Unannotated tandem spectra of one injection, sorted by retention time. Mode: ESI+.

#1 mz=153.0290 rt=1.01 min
strong (>30%): 125.0240 113.9646 79.0182
medium (5-30%): 72.9369 107.0143 97.0283 143.0343
weak (<5%): 126.0272

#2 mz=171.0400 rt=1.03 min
strong (>30%): 153.0187 109.0292 127.0394
medium (5-30%): 125.0243 107.0140 89.9403 130.9676 96.9614 112.9561 158.0823 81.0346 128.9507 135.0078 154.0220 128.0435 84.0443

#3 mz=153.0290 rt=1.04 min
strong (>30%): 113.9642 125.0238 72.9376
medium (5-30%): 79.0179 107.0131 111.9697 116.0058 97.0277 114.9646
weak (<5%): 126.0270 106.9986 81.9544

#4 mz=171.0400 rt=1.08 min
strong (>30%): 153.0196 127.0394 109.0289 112.9565 130.9673
medium (5-30%): 89.9403 96.9618 128.9510 125.0238 158.0820 107.0136 81.0343 154.0237 135.0101 84.0463
weak (<5%): 110.0302

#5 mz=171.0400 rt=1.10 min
strong (>30%): 153.0191 109.0285 127.0394
medium (5-30%): 96.9620 130.9673 112.9564 89.9406 107.0139 125.0229 128.9514 158.0810 81.0350 154.0224 135.0078
weak (<5%): 131.9306

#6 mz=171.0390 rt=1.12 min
strong (>30%): 89.9403 130.9664 112.9558 96.9614 153.0184 128.9513 127.0403 109.0280 158.0834
medium (5-30%): 125.0243 107.0125 84.0448 81.0333 113.9557 71.9291 129.9525 72.9374 89.0715

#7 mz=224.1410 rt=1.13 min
strong (>30%): 165.0548 93.0703
medium (5-30%): 121.0649 166.0567 97.9696 79.0533 184.0281 139.9808 101.9512 119.0491 60.0813 58.0652
weak (<5%): 141.9570

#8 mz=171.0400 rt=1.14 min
strong (>30%): 89.9406 112.9566 130.9673 96.9609 128.9515 153.0175 109.0274
medium (5-30%): 158.0804 125.0245 127.0386 84.0445 107.0118 129.1027 113.9595 71.9291 129.9549 81.0337 131.9338

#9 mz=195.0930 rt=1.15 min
strong (>30%): 138.0673 133.9494 134.9554 118.9249
medium (5-30%): 113.9647 135.0440 110.0747 139.0666 115.9404 72.9369 154.9715
weak (<5%): 105.9192 136.9349 113.9408

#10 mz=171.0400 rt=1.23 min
strong (>30%): 158.0816 112.9559 89.9406 130.9675 96.9618 128.9522 153.0190 84.0448 109.0293
medium (5-30%): 129.1032 127.0378 71.9297 89.0696 130.0492 107.0152 113.9616 125.0225 171.0415

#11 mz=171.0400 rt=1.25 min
strong (>30%): 130.9668 96.9613 89.9398 112.9559 128.9512 158.0825
medium (5-30%): 153.0204 84.0460 71.9309 72.9373 109.0294 113.9570 107.0121 129.1049 130.0452 127.0377 131.9720 143.0468

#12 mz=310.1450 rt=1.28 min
strong (>30%): 292.1178 264.1237 166.0870 120.0820
medium (5-30%): 178.0873 132.0813 246.1133 293.1190 265.1265 244.0980 127.0398 143.0572 167.0894 161.0677 97.0292 282.1334
weak (<5%): 162.0916 144.0824

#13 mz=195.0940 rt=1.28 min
strong (>30%): 138.0673 133.9491 163.0870
medium (5-30%): 118.9251 134.9570 113.9636 181.0973 121.0756 135.0928 139.0707 135.0460 110.0710 72.9373 115.9377 113.9401
weak (<5%): 79.0211 100.9158

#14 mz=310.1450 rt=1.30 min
strong (>30%): 292.1181 264.1231 166.0870
medium (5-30%): 120.0821 246.1130 293.1192 178.0868 132.0818 244.0975 265.1252 127.0401 161.0688 143.0581 97.0290 282.1326
weak (<5%): 144.0820 198.0906 228.1012

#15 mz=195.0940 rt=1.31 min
strong (>30%): 138.0670 133.9493
medium (5-30%): 118.9259 113.9641 134.9574 163.0872 133.0302 181.0988 121.0771 135.0461 72.9372 139.0688 135.0936 137.0606 165.0549 110.0695 115.9388 113.9404

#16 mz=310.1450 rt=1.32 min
strong (>30%): 292.1183 264.1228 166.0862 120.0811
medium (5-30%): 132.0811 178.0864 244.0975 293.1232 246.1131 265.1251 127.0393 143.0598 97.0281 161.0685 198.0911 228.1018
weak (<5%): 282.1316 167.0878

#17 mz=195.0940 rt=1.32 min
strong (>30%): 138.0664 133.9489
medium (5-30%): 113.9633 118.9257 134.9567 135.0444 133.0283 72.9372 139.0694 163.0910 115.9417 110.0712
weak (<5%): 136.9314 114.9492

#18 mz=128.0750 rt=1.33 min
strong (>30%): 128.0721 84.0462 85.0298 96.9620
medium (5-30%): 112.9573 113.9627 72.9372 112.0756 110.0624 108.0181 100.0792 82.0647 71.9311 70.0628 89.9417
weak (<5%): 85.0651 88.0043 86.0961

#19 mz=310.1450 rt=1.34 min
strong (>30%): 292.1181 264.1235 166.0881
medium (5-30%): 120.0812 132.0825 293.1214 246.1125 178.0853 265.1255 244.0962 161.0710 143.0569 97.0287 127.0400 202.0845 282.1315
weak (<5%): 139.0399 230.9198

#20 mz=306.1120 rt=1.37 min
strong (>30%): 292.1182 139.0393 264.1256 230.9159
medium (5-30%): 166.0862 246.1116 138.0563 120.0822 178.0866 132.0821 264.1124 168.0646 221.9822 143.0577 163.0403 168.9178 151.0391 147.0428

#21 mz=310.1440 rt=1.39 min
strong (>30%): 292.1158 264.1249 132.0829 120.0815
medium (5-30%): 178.0878 230.9084 166.0865 97.0273 163.0413 264.1131 265.1360 151.0429 158.0816 205.0260 161.0678 143.0637 293.1205 247.0559

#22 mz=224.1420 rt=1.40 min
strong (>30%): 165.0551 93.0705 121.0648
medium (5-30%): 166.0564 97.9694 177.0558 207.0770 101.9497 167.0663 136.0426 119.0480
weak (<5%): 163.0414 148.9552 94.0748 100.9310 141.9593 58.0650 91.0549

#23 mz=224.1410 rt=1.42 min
strong (>30%): 165.0558 93.0696 121.0658
medium (5-30%): 166.0531 97.9702 72.0442 79.0562 106.0333 209.0924 177.0571 179.0286 120.0110 141.9621 101.9511
weak (<5%): 179.0390

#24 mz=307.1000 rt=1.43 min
strong (>30%): 230.9142 139.0406 292.1174 264.1257
medium (5-30%): 249.8779 244.0994 120.0803 293.1120 230.9809 146.0823 166.0869 232.9081 154.0874 168.9208 184.9167 138.0569 168.0669 144.0509

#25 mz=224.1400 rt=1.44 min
strong (>30%): 165.0549 93.0710
medium (5-30%): 121.0646 97.9682 166.0573 119.0464 60.0816 101.9502 179.0318
weak (<5%): 79.0549 141.9595 120.0821

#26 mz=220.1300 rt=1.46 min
strong (>30%): 90.0555 134.9568 165.0550 202.1081 184.0977
medium (5-30%): 178.9465 116.0356 93.0702 121.0645 98.0233 124.0749 178.1237 119.0486 203.1103 103.0765 142.0870 91.0569 174.1139

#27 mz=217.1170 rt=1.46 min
strong (>30%): 134.9568 90.0556 202.1086 184.0975 139.0011
medium (5-30%): 178.9459 116.0344 136.9329 98.0235 142.0889 132.9603 91.0597 124.0737 101.9514 174.1150 103.0751 160.0976
weak (<5%): 85.0644

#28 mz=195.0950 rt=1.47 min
strong (>30%): 138.0668 113.9633
medium (5-30%): 133.9477 118.9240 135.0464 72.9366 115.9404 134.9527 139.0710 134.9629 136.0761 110.0707
weak (<5%): 113.9404 114.9494 136.9333

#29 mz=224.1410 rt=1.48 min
strong (>30%): 165.0556 93.0705
medium (5-30%): 121.0662 97.9695 166.0585 79.0538 119.0492
weak (<5%): 205.0142

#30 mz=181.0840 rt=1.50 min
strong (>30%): 163.0623 138.0669 137.0829
medium (5-30%): 110.0717 135.0672 108.0557 164.0649 97.9693 139.0695 122.0602 96.0564

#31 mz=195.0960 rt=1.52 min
strong (>30%): 138.0667 113.9636
medium (5-30%): 157.0063 72.9372 133.9479 134.9556 118.9253 139.0667 135.0458 166.0119 153.0716
weak (<5%): 155.9754 110.0705

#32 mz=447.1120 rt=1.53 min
strong (>30%): 319.0800
medium (5-30%): 139.0414 123.0455 317.0680 360.9973 401.0908 433.0760 385.0881 128.0702 433.1285 337.1589 373.0555 289.0200 287.0517 112.0745 227.0171 124.0485 343.0826

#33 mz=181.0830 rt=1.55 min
strong (>30%): 163.0394 163.0627 97.9696 138.0670 137.0831
medium (5-30%): 141.9590 135.0450 98.9658 135.0676 100.9318 153.0554 108.0574 164.0643 139.0014 110.0714 107.0492 164.0414 139.0703

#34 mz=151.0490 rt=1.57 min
strong (>30%): 113.9637 72.9374
medium (5-30%): 123.0450 133.0293 111.9854 111.9683
weak (<5%): 70.9563

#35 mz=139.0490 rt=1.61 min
strong (>30%): 98.9607 102.0119 121.0769 100.9571
medium (5-30%): 111.0441 98.9859 121.0290 86.0043 93.0320 109.0764 125.0248 76.9986 112.0468 97.9896 121.9711 115.0566 80.9443 97.9678

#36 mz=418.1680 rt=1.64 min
strong (>30%): 250.1077
medium (5-30%): 205.0500 251.1111 400.1386 262.1069 327.0875 177.0546 355.0833
weak (<5%): 274.1070

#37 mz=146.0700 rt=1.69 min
strong (>30%): 118.0657
medium (5-30%): 91.0550 119.0500 119.0691 114.9885 112.9547 89.9405 96.9624
weak (<5%): 105.9830 103.9567 115.0558

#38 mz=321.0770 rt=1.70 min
strong (>30%): 139.0397 183.0298
medium (5-30%): 275.0553 303.0506 125.0237 151.0389 257.0451 229.0490 305.0653 140.0430 167.0346 150.0313 155.0351 247.0605 233.0441 276.0557
weak (<5%): 168.0423 304.0542

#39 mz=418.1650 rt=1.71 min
strong (>30%): 250.1071 400.1381 262.1068 205.0487 139.0398
medium (5-30%): 327.0855 355.0814 359.0725 251.1103 233.0443 274.1054 251.0562 229.0488 333.0610 376.9972 217.0511 328.0905 165.0199

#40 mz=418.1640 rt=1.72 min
strong (>30%): 250.1092 400.1392 139.0383 262.1071
medium (5-30%): 205.0505 327.0866 251.0553 251.1131 233.0446 333.0573 274.1058 376.9931 179.0340 177.0553 359.0767 229.0507 375.9879 355.0891

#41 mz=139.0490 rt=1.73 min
strong (>30%): 98.9615 102.0145
medium (5-30%): 100.9580 111.0438 86.0044 121.0301 97.0268 98.9833 109.0076 122.0258 93.0324 79.0206 80.9460 60.9867 116.9730 83.0491 97.9688 76.9983

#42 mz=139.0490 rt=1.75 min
strong (>30%): 102.0137 98.9615 111.0442
medium (5-30%): 86.0052 121.0307 100.9560 97.9738 98.9847 80.9487 60.9871 116.0063 69.0005 121.9775 65.0386 79.0166 76.9989 83.0520 96.9626

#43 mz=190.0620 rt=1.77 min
strong (>30%): 144.0451 172.0399
medium (5-30%): 162.0550 150.9524 145.0490
weak (<5%): 132.9419

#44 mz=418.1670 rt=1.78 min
strong (>30%): 250.1082 319.0808 139.0398
medium (5-30%): 252.0863 251.1105 262.1057 205.0499 400.1373 104.0697 179.0369 123.0430 151.0380 355.0802 327.0844 177.0535 217.0553 317.0647 274.1052

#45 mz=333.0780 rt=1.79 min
strong (>30%): 153.0188 163.0395 181.0501
medium (5-30%): 165.0549 139.0396 164.0425 154.0218 182.0521 179.9649
weak (<5%): 153.0536

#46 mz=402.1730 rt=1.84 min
strong (>30%): 250.1077
medium (5-30%): 205.0508 384.1452 262.1082 251.1096 177.0555 311.0904 139.0382 339.0853
weak (<5%): 385.1498

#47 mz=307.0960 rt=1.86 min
strong (>30%): 139.0392
medium (5-30%): 169.0673 163.0374 230.9158 247.0591 145.0482 153.0208 221.9861 181.0484 123.0435 249.0412 140.0451 151.0381 153.0520 168.9203 291.0504 154.0824 127.0271

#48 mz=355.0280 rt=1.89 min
strong (>30%): 337.0048 139.0428 164.9676 153.0199 315.0002 247.0599 216.9785 205.0471 206.9971
medium (5-30%): 163.0432 315.0167 86.0963 134.9547 336.9867 337.0698 162.9707 138.0628 234.9690

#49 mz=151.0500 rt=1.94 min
strong (>30%): 113.9640 123.0455 133.0292 72.9370
medium (5-30%): 124.0449 135.0433 134.0319 105.0358 77.0394 125.0625 107.0492 95.0501 111.9696
weak (<5%): 70.9568 109.0281 70.9423

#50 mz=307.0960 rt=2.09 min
strong (>30%): 139.0397
medium (5-30%): 140.0430 181.0497 163.0396 169.0503 112.0770 151.0392
weak (<5%): 166.0824

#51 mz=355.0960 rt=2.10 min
strong (>30%): 112.0761
medium (5-30%): 230.0468 198.0222 163.0409 212.0036 277.0599 139.0380 309.0807 317.0348 213.0156 316.0063 137.0605 216.0297 139.0499 285.1255 295.0788 279.0791 327.0921

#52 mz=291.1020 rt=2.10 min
strong (>30%): 139.0400 123.0447
medium (5-30%): 165.0552 147.0449 207.0650 150.1108 140.0433

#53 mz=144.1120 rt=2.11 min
strong (>30%): 112.0764 84.0813
medium (5-30%): 84.0450 71.0495 113.0795

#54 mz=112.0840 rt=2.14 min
strong (>30%): 84.0445
medium (5-30%): 84.0796 72.9379 85.0489

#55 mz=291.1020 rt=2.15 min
strong (>30%): 139.0394 123.0445 165.0553
medium (5-30%): 207.0668 147.0438 140.0433 150.1112 247.0572 148.0463 163.0449 233.0460 169.0467 124.0479
weak (<5%): 275.0550 181.0477

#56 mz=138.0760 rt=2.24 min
strong (>30%): 110.0723 83.0601
medium (5-30%): 69.0448 123.0437 98.9614 109.0387 111.0553 111.0771 97.0407 122.0239
weak (<5%): 94.0298 120.0443 100.9557 96.9603

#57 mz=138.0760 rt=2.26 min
strong (>30%): 110.0717 98.9615
medium (5-30%): 83.0610 123.0439 69.0449 111.0529 109.0390 111.0737 98.9848 100.9572
weak (<5%): 112.0380 109.0460 97.9662 97.0395

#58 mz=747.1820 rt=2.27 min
strong (>30%): 287.0541 305.0656 425.0860 443.0972 275.0546 317.0656 127.0397 123.0443
medium (5-30%): 139.0396 289.0707 409.0913 299.0544 263.0549 179.0333 579.1129 151.0413 288.0586 277.0685

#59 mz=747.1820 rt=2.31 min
strong (>30%): 287.0548 305.0641 425.0875 127.0409 443.0952 426.0902 317.0664 275.0565 579.1091 139.0387 123.0436
medium (5-30%): 289.0683 175.1080 153.0182 179.0346 427.0913 306.0696 263.0529

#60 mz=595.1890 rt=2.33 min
strong (>30%): 457.1118 433.1139 577.1546 475.1227 409.0914 439.1013
medium (5-30%): 559.1417 379.0806 458.1153 541.1322 523.1229 427.1023 481.1155 355.0816 421.0904 499.1201 511.1227 313.0710

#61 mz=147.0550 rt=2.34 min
strong (>30%): 119.0499 91.0548
medium (5-30%): 120.0531

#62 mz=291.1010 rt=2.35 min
strong (>30%): 139.0398 123.0445
medium (5-30%): 165.0556 147.0450 207.0664 140.0430
weak (<5%): 151.0389

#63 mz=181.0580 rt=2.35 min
strong (>30%): 97.9689 141.9590
medium (5-30%): 140.9637 165.0192 98.9607 135.0885 100.9350 113.9632 95.9744 100.9561 98.9715
weak (<5%): 139.0417 137.0564

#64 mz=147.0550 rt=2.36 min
strong (>30%): 119.0503 91.0548
medium (5-30%): 120.0531

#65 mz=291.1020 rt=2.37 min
strong (>30%): 139.0401 123.0450
medium (5-30%): 165.0555 147.0450 207.0661 140.0431 139.0748

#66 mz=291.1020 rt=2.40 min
strong (>30%): 139.0398 123.0450
medium (5-30%): 165.0553 147.0446 207.0656 140.0429

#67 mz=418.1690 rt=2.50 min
strong (>30%): 250.1081 400.1396 262.1078
medium (5-30%): 327.0866 205.0500 251.1107 355.0817 274.1077 139.0393 401.1425 229.0500 177.0547 217.0495
weak (<5%): 263.1112 328.0915

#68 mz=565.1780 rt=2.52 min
strong (>30%): 427.1026 511.1242 409.0923 529.1341 547.1452 481.1133 499.1236 379.0814
medium (5-30%): 445.1108 457.1111 469.1131 397.0920 428.1055 493.1126 512.1264 530.1376 391.0815 475.1117

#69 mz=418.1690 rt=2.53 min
strong (>30%): 250.1080
medium (5-30%): 205.0500 251.1110 400.1394 262.1080 327.0861

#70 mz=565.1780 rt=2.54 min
strong (>30%): 427.1023 511.1235 409.0918 529.1334 481.1134 547.1448 499.1235
medium (5-30%): 379.0810 428.1060 512.1265 391.0810 410.0951 530.1370 493.1125 445.1069 457.1115 475.1212 325.0712

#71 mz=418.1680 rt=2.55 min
strong (>30%): 250.1077
medium (5-30%): 205.0490 251.1097 400.1382 262.1089 327.0889 355.0793 177.0542 274.1064
weak (<5%): 139.0391

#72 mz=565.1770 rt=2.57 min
strong (>30%): 427.1017 511.1234 409.0923 529.1350 547.1443 499.1240 481.1135 379.0811
medium (5-30%): 445.1096 512.1255 493.1140 428.1045 457.1122 469.1137 410.0956 397.0917 391.0822 475.1130

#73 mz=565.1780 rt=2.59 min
strong (>30%): 529.1340 511.1239 469.1136 547.1448 427.1036 409.0920 397.0913 445.1125 499.1253 457.1128 493.1132 481.1124 379.0824 451.1017 530.1373
medium (5-30%): 512.1259 415.1030 548.1476

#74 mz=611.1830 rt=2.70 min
strong (>30%): 303.0499
medium (5-30%): 304.0554 139.0385 317.0681 145.0517 319.0439 250.1077 85.0283 465.0925 167.0326 429.0704 611.1874 153.0163 287.0601 291.0128 519.0198 287.0458 175.1057

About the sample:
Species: Camellia sinensis
Study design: Interlaboratory comparison of untargeted mass spectrometry data on green tea samples. Tea samples were each analysed in triplicate to assess sources of variability between labs and instruments.
Material: green tea
Title: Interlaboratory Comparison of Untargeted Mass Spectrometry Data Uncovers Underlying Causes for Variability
